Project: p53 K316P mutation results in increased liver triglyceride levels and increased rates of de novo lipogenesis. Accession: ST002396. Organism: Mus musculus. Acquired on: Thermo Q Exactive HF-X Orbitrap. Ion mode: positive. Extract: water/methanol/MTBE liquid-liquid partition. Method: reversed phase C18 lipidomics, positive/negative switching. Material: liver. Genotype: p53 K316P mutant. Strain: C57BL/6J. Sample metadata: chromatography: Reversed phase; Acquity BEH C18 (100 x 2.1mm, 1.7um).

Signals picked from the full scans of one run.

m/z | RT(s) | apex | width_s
804.5516 | 661 | 1.8e7 | 8
392.2926 | 661 | 1.6e7 | 5
1520.1052 | 661 | 9.7e6 | 7
663.4544 | 661 | 8.9e6 | 49
584.5254 | 661 | 7.7e6 | 7
294.3157 | 661 | 7.2e6 | 5
732.5534 | 661 | 6.2e6 | 9
591.5357 | 661 | 5.0e6 | 8
484.2824 | 661 | 4.1e6 | 5
1253.8098 | 661 | 3.9e6 | 8
1510.1217 | 661 | 3.2e6 | 9
604.6029 | 661 | 3.0e6 | 8
820.5238 | 661 | 3.0e6 | 5
766.6555 | 661 | 2.5e6 | 8
285.2425 | 661 | 2.1e6 | 5
563.4659 | 661 | 1.8e6 | 7
705.5288 | 661 | 1.4e6 | 7
311.2581 | 662 | 1.9e7 | 7
796.5259 | 662 | 3.7e6 | 5
1237.8135 | 662 | 3.5e6 | 5
764.5717 | 662 | 1.9e6 | 13
980.7985 | 662 | 1.8e6 | 5
830.5678 | 662 | 1.3e6 | 14
850.6317 | 663 | 1.6e7 | 7
794.6048 | 663 | 1.5e7 | 7
780.5501 | 663 | 6.3e6 | 17
833.5880 | 663 | 6.1e6 | 16
724.5260 | 663 | 5.3e6 | 5
561.5246 | 663 | 4.5e6 | 5
676.5284 | 663 | 3.0e6 | 5
717.5432 | 663 | 2.5e6 | 9
355.2843 | 663 | 1.5e6 | 12
886.6285 | 665 | 7.8e6 | 15
716.5949 | 665 | 4.7e6 | 7
836.5457 | 665 | 2.8e6 | 21
439.3785 | 665 | 2.1e6 | 7
537.4883 | 665 | 1.9e6 | 31
1208.0019 | 666 | 9.4e6 | 7
781.5950 | 666 | 5.4e6 | 5
1202.8569 | 666 | 2.9e6 | 160
1201.8667 | 666 | 1.7e6 | 57
657.4853 | 667 | 2.6e7 | 7
593.5139 | 667 | 2.5e7 | 7
263.2370 | 667 | 1.6e7 | 7
755.5778 | 667 | 1.4e7 | 7
890.6644 | 667 | 1.1e7 | 7
742.6125 | 667 | 1.1e7 | 7
818.5676 | 667 | 1.0e7 | 7
1234.0201 | 667 | 8.8e6 | 7
282.2791 | 667 | 8.7e6 | 7
538.5198 | 667 | 6.3e6 | 5
1593.1718 | 667 | 5.8e6 | 7
245.2265 | 667 | 5.4e6 | 7
704.5544 | 667 | 4.4e6 | 9
1596.1993 | 667 | 4.0e6 | 16
1582.1757 | 667 | 3.9e6 | 7
1541.1657 | 667 | 3.4e6 | 8
218.6788 | 667 | 3.4e6 | 11
563.5406 | 667 | 3.3e6 | 7
265.2526 | 667 | 3.1e6 | 4
1614.2440 | 667 | 2.9e6 | 11
1185.8448 | 667 | 2.9e6 | 159
283.2635 | 667 | 1.2e6 | 43
1601.2285 | 669 | 2.7e7 | 5
1584.1955 | 669 | 2.5e7 | 7
1524.1980 | 669 | 2.3e7 | 5
617.5504 | 669 | 1.6e7 | 7
800.5550 | 669 | 1.1e7 | 7
1558.1768 | 669 | 1.0e7 | 7
1546.1797 | 669 | 1.0e7 | 8
1542.1823 | 669 | 6.0e6 | 7
1606.1734 | 669 | 5.8e6 | 8
1676.2592 | 669 | 5.8e6 | 5
876.5886 | 669 | 5.3e6 | 9
1570.1826 | 669 | 4.8e6 | 8
524.3717 | 669 | 4.0e6 | 8
218.6729 | 669 | 3.7e6 | 11
725.5106 | 669 | 3.7e6 | 8
527.4832 | 669 | 2.7e6 | 5
1403.1109 | 669 | 2.5e6 | 5
1561.2203 | 669 | 2.1e6 | 8
1598.2099 | 670 | 2.4e7 | 7
728.5600 | 670 | 1.8e7 | 8
751.5239 | 670 | 1.3e7 | 8
1572.1952 | 670 | 1.2e7 | 8
780.6270 | 670 | 7.7e6 | 13
1652.2545 | 670 | 7.0e6 | 13
1556.1614 | 670 | 6.0e6 | 9
1516.1694 | 670 | 4.7e6 | 7
1187.7496 | 670 | 4.7e6 | 9
789.0183 | 670 | 4.6e6 | 7
1588.2237 | 670 | 4.5e6 | 9
872.6547 | 670 | 4.4e6 | 5
1648.2239 | 670 | 3.9e6 | 5
1532.1613 | 670 | 2.9e6 | 7
1429.1205 | 670 | 2.7e6 | 7
1567.1836 | 670 | 2.4e6 | 11
1632.1858 | 670 | 1.5e6 | 5
600.5076 | 671 | 3.0e6 | 7
587.5409 | 671 | 2.5e6 | 12
767.5011 | 671 | 2.3e6 | 8
799.6419 | 672 | 5.1e6 | 7
365.3056 | 672 | 1.6e6 | 12
846.6372 | 674 | 2.3e7 | 7
1547.2549 | 674 | 1.8e7 | 7
849.6230 | 674 | 1.5e7 | 7
1621.2706 | 674 | 6.5e6 | 7
774.5753 | 674 | 6.3e6 | 5
793.6594 | 674 | 5.5e6 | 8
1654.2725 | 674 | 4.8e6 | 12
1569.2383 | 674 | 4.3e6 | 5
851.6305 | 674 | 2.9e6 | 7
1649.2980 | 674 | 2.8e6 | 5
578.6602 | 674 | 2.3e6 | 9
1570.3097 | 675 | 1.6e7 | 5
589.5565 | 675 | 1.6e7 | 7
778.5759 | 675 | 1.4e7 | 7
1544.2920 | 675 | 1.0e7 | 5
1595.2508 | 675 | 8.1e6 | 8
1519.2821 | 675 | 7.7e6 | 5
1596.3155 | 675 | 7.6e6 | 7
722.5467 | 675 | 7.4e6 | 7
734.6067 | 675 | 7.3e6 | 5
1624.2193 | 675 | 7.2e6 | 11
741.6286 | 675 | 6.1e6 | 7
1650.2349 | 675 | 5.4e6 | 5
1636.2447 | 675 | 2.3e6 | 8
226.1205 | 675 | 1.2e6 | 7
852.5889 | 677 | 2.4e7 | 8
1470.9060 | 677 | 1.4e7 | 7
823.6061 | 677 | 1.4e7 | 12
874.6696 | 677 | 8.8e6 | 5
548.5409 | 677 | 7.7e6 | 7
662.5724 | 677 | 7.6e6 | 13
645.5460 | 677 | 7.5e6 | 19
363.2897 | 677 | 6.8e6 | 7
1492.8885 | 677 | 6.0e6 | 5
777.5410 | 677 | 5.6e6 | 8
767.6435 | 677 | 4.1e6 | 12
1555.2217 | 677 | 3.0e6 | 9
1582.1749 | 677 | 2.5e6 | 8
829.6809 | 677 | 2.5e6 | 7
1453.9016 | 677 | 2.2e6 | 5
844.5835 | 677 | 1.9e6 | 7
644.5697 | 677 | 1.8e6 | 5
1610.2140 | 678 | 8.2e6 | 5
681.5824 | 678 | 8.0e6 | 9
574.5569 | 678 | 6.7e6 | 7
1633.1936 | 678 | 4.7e6 | 7
626.5874 | 678 | 4.4e6 | 12
1561.2009 | 678 | 3.9e6 | 7
600.5717 | 678 | 3.0e6 | 9
1526.1554 | 678 | 2.7e6 | 7
588.5334 | 678 | 2.6e6 | 9
643.5663 | 678 | 2.1e6 | 9
262.2533 | 678 | 1.3e6 | 12
716.5226 | 678 | 7.9e5 | 31
538.4910 | 678 | 7.4e5 | 8
346.3336 | 679 | 2.1e7 | 7
605.5840 | 679 | 1.5e7 | 7
1592.1651 | 679 | 1.5e7 | 5
299.2584 | 679 | 1.3e7 | 7
1564.1305 | 679 | 6.0e6 | 7
853.6515 | 679 | 4.9e6 | 9
755.5787 | 679 | 4.5e6 | 9
1568.1634 | 679 | 4.5e6 | 5
614.5497 | 679 | 4.4e6 | 7
900.6845 | 679 | 3.6e6 | 5
834.5393 | 679 | 3.3e6 | 5
569.5417 | 679 | 3.2e6 | 5
683.5002 | 679 | 2.4e6 | 12
756.5537 | 679 | 2.4e6 | 28
369.3368 | 679 | 2.3e6 | 5
1540.1316 | 679 | 1.9e6 | 8
1587.1166 | 679 | 1.6e6 | 5
856.5848 | 679 | 1.5e6 | 23
1535.1837 | 679 | 1.3e6 | 7
776.5571 | 679 | 1.1e6 | 5
339.3454 | 679 | 1.1e6 | 20
805.5562 | 679 | 1.0e6 | 23
1542.1492 | 680 | 1.6e7 | 7
667.5282 | 680 | 1.3e7 | 12
720.5547 | 680 | 9.5e6 | 7
579.5354 | 680 | 8.8e6 | 8
626.5134 | 680 | 8.5e6 | 5
1492.1335 | 680 | 5.7e6 | 5
870.6348 | 680 | 4.8e6 | 5
602.5878 | 680 | 4.4e6 | 11
766.5758 | 680 | 4.0e6 | 8
609.5348 | 680 | 3.8e6 | 5
649.5181 | 680 | 3.4e6 | 7
563.5045 | 680 | 3.2e6 | 8
1514.1180 | 680 | 3.1e6 | 7
1516.1280 | 680 | 2.8e6 | 5
712.6106 | 680 | 2.1e6 | 7
742.5382 | 680 | 1.9e6 | 13
837.6857 | 680 | 1.7e6 | 8
523.4729 | 680 | 1.6e6 | 15
327.2533 | 680 | 1.1e6 | 15
732.5510 | 680 | 9.3e5 | 26
718.5418 | 680 | 9.3e5 | 9
241.2358 | 680 | 8.0e5 | 27
864.6481 | 682 | 2.4e7 | 7
804.6356 | 682 | 2.4e7 | 12
824.6540 | 682 | 1.9e7 | 7
764.6412 | 682 | 1.2e7 | 11
790.5313 | 682 | 4.7e6 | 12
830.6065 | 682 | 4.5e6 | 5
819.6453 | 682 | 4.1e6 | 7
603.4975 | 682 | 4.0e6 | 7
812.5474 | 682 | 3.7e6 | 31
886.6305 | 682 | 2.7e6 | 5
1518.1496 | 682 | 2.7e6 | 8
730.6077 | 682 | 2.6e6 | 5
781.5560 | 682 | 2.4e6 | 19
782.6554 | 682 | 2.4e6 | 11
719.5438 | 682 | 2.3e6 | 8
892.7461 | 682 | 1.8e6 | 8
639.4971 | 682 | 1.6e6 | 12
828.5510 | 682 | 1.4e6 | 18
700.5643 | 682 | 1.3e6 | 5
707.5019 | 683 | 1.4e7 | 7
552.6088 | 683 | 1.4e7 | 7
666.5810 | 683 | 4.1e6 | 11
627.5905 | 683 | 2.0e6 | 8
878.6625 | 683 | 1.9e6 | 12
596.5987 | 683 | 1.1e6 | 7
1108.7912 | 683 | 8.5e5 | 14
738.6251 | 684 | 2.7e7 | 7
548.5045 | 684 | 2.1e7 | 7
830.6487 | 684 | 2.1e7 | 7
669.5462 | 684 | 1.9e7 | 7
341.3054 | 684 | 1.5e7 | 7
790.6571 | 684 | 1.4e7 | 8
576.5722 | 684 | 1.0e7 | 7
475.4151 | 684 | 8.0e6 | 5
628.6033 | 684 | 5.0e6 | 7
264.2689 | 684 | 4.7e6 | 8
385.2742 | 684 | 4.3e6 | 8
419.3523 | 684 | 4.1e6 | 5
569.4337 | 684 | 3.2e6 | 5
794.5980 | 684 | 3.1e6 | 7
205.1226 | 684 | 2.5e6 | 5
553.4603 | 684 | 1.9e6 | 5
219.1746 | 684 | 1.8e6 | 5
765.5790 | 684 | 1.1e6 | 31
365.1059 | 684 | 1.0e6 | 23
756.6337 | 686 | 1.1e7 | 8
550.6294 | 686 | 1.0e7 | 19
671.5609 | 686 | 9.6e6 | 7
663.5735 | 686 | 5.8e6 | 7
788.6704 | 686 | 4.4e6 | 4
816.5485 | 686 | 2.2e6 | 8
491.3738 | 686 | 2.1e6 | 13
848.5579 | 686 | 1.9e6 | 12
654.5539 | 686 | 1.7e6 | 19
714.6067 | 686 | 1.1e6 | 5
879.6091 | 686 | 1.1e6 | 7
791.5662 | 686 | 7.8e5 | 5
209.1075 | 686 | 7.7e5 | 22
282.2795 | 687 | 2.7e7 | 7
666.6882 | 687 | 2.6e7 | 7
652.6724 | 687 | 2.1e7 | 7
639.5717 | 687 | 1.1e7 | 7
852.6465 | 687 | 9.6e6 | 7
794.5669 | 687 | 8.9e6 | 11
629.5126 | 687 | 8.7e6 | 11
309.3268 | 687 | 8.4e6 | 7
281.2956 | 687 | 8.1e6 | 7
853.6788 | 687 | 5.9e6 | 5
389.3055 | 687 | 5.5e6 | 7
888.6462 | 687 | 4.5e6 | 7
589.5195 | 687 | 4.1e6 | 12
1552.1694 | 687 | 3.5e6 | 5
824.5579 | 687 | 3.3e6 | 8
624.5564 | 687 | 2.9e6 | 7
655.5287 | 687 | 2.9e6 | 7
327.3373 | 687 | 2.6e6 | 7
392.2928 | 687 | 2.6e6 | 7
769.5960 | 687 | 2.1e6 | 12
1576.1693 | 687 | 2.1e6 | 7
327.2897 | 687 | 2.0e6 | 7
645.4877 | 687 | 1.9e6 | 5
697.5772 | 687 | 1.9e6 | 7
299.3060 | 687 | 1.8e6 | 5
483.3687 | 687 | 1.4e6 | 16
615.5353 | 687 | 1.4e6 | 5
638.6570 | 687 | 1.3e6 | 8
294.3159 | 687 | 1.3e6 | 5
623.6211 | 687 | 1.1e6 | 5
830.5670 | 687 | 8.6e5 | 12
813.6847 | 689 | 1.9e7 | 7
850.6698 | 689 | 1.5e7 | 7
802.5740 | 689 | 1.1e7 | 7
916.6801 | 689 | 6.7e6 | 7
704.5837 | 689 | 4.8e6 | 5
835.6666 | 689 | 4.3e6 | 7
1294.3672 | 689 | 3.1e6 | 5
719.5581 | 689 | 1.9e6 | 8
657.5116 | 689 | 1.9e6 | 5
678.5687 | 689 | 1.5e6 | 12
873.6543 | 689 | 1.4e6 | 5
550.5570 | 689 | 1.4e6 | 5
379.2847 | 689 | 1.2e6 | 5
517.4625 | 689 | 1.0e6 | 5
761.6535 | 690 | 2.1e7 | 5
783.6371 | 690 | 3.6e6 | 5
781.6602 | 690 | 2.1e6 | 5
709.5427 | 690 | 1.9e6 | 5
855.6706 | 690 | 1.8e6 | 12
768.5899 | 690 | 1.3e6 | 7
638.5854 | 690 | 1.1e6 | 5
876.6856 | 691 | 1.2e7 | 5
1197.7980 | 691 | 4.7e6 | 5
666.5916 | 691 | 3.3e6 | 7
828.5884 | 691 | 2.7e6 | 14
612.5932 | 691 | 1.4e6 | 15
733.5601 | 691 | 1.3e6 | 23
541.4626 | 691 | 1.2e6 | 5
850.5688 | 691 | 7.6e5 | 11
1506.9042 | 693 | 2.4e7 | 5
890.6643 | 693 | 2.1e7 | 5
806.6070 | 693 | 1.8e7 | 11
1466.9119 | 693 | 9.7e6 | 7
846.6363 | 693 | 7.3e6 | 5
1501.9485 | 693 | 3.9e6 | 7
912.6465 | 693 | 2.5e6 | 5
822.6008 | 693 | 1.9e6 | 5
652.5376 | 693 | 1.4e6 | 12
703.5477 | 693 | 1.4e6 | 14
329.1678 | 693 | 1.4e6 | 24
1523.8813 | 693 | 1.2e6 | 5
681.5824 | 693 | 1.2e6 | 5
660.5919 | 693 | 9.0e5 | 12
650.6092 | 693 | 5.9e5 | 5
828.6491 | 694 | 1.5e7 | 12
770.6042 | 694 | 1.4e7 | 7
736.5626 | 694 | 8.2e6 | 7
1171.7815 | 694 | 7.5e6 | 5
783.6099 | 694 | 6.9e6 | 5
776.6481 | 694 | 6.4e6 | 8
755.6435 | 694 | 3.6e6 | 5
614.5882 | 694 | 2.8e6 | 7
654.5810 | 694 | 2.8e6 | 5
642.5907 | 694 | 2.8e6 | 7
1263.8318 | 694 | 2.6e6 | 5
850.6288 | 694 | 2.3e6 | 12
573.5612 | 694 | 7.9e5 | 7
280.0971 | 694 | 7.0e5 | 22
751.5639 | 695 | 1.4e7 | 5
729.5825 | 695 | 8.3e6 | 7
545.5091 | 695 | 6.0e6 | 7
767.5392 | 695 | 5.3e6 | 5
562.5562 | 695 | 5.2e6 | 5
1265.8462 | 695 | 5.2e6 | 7
632.6347 | 695 | 4.7e6 | 7
794.6430 | 695 | 4.3e6 | 5
794.6879 | 695 | 4.2e6 | 7
602.5491 | 695 | 3.9e6 | 5
1281.8432 | 695 | 3.8e6 | 7
1149.7998 | 695 | 3.6e6 | 5
728.5800 | 695 | 2.5e6 | 4
1189.7662 | 695 | 1.9e6 | 12
1134.7891 | 695 | 1.5e6 | 5
714.5793 | 695 | 1.3e6 | 11
765.5282 | 695 | 1.3e6 | 35
250.2529 | 695 | 9.2e5 | 11
709.5148 | 695 | 8.7e5 | 8
692.5831 | 695 | 6.1e5 | 5
826.6656 | 697 | 1.6e7 | 10
824.6162 | 697 | 1.1e7 | 7
287.2371 | 697 | 1.0e7 | 7
666.6400 | 697 | 7.5e6 | 5
269.2266 | 697 | 6.5e6 | 7
683.5972 | 697 | 6.4e6 | 7
688.5882 | 697 | 3.8e6 | 7
828.6904 | 697 | 3.1e6 | 4
648.6292 | 697 | 3.0e6 | 5
829.6906 | 697 | 2.7e6 | 7
750.5582 | 697 | 2.6e6 | 14
690.6030 | 697 | 2.2e6 | 7
588.5740 | 697 | 1.9e6 | 11
698.5928 | 697 | 1.8e6 | 19
425.3265 | 697 | 1.1e6 | 12
740.6770 | 697 | 8.3e5 | 11
361.2739 | 698 | 2.1e7 | 7
802.5725 | 698 | 8.7e6 | 7
803.6663 | 698 | 7.7e6 | 7
778.6561 | 698 | 5.5e6 | 7
1262.0505 | 698 | 4.1e6 | 5
852.6834 | 698 | 3.2e6 | 7
420.3238 | 698 | 2.3e6 | 7
619.5644 | 698 | 2.3e6 | 8
1108.7767 | 698 | 1.7e6 | 5
616.6030 | 698 | 1.6e6 | 7
1288.0648 | 698 | 1.6e6 | 5
682.6344 | 698 | 1.3e6 | 14
573.4887 | 698 | 1.3e6 | 24
324.3263 | 698 | 9.2e5 | 28
332.3314 | 698 | 8.8e5 | 28
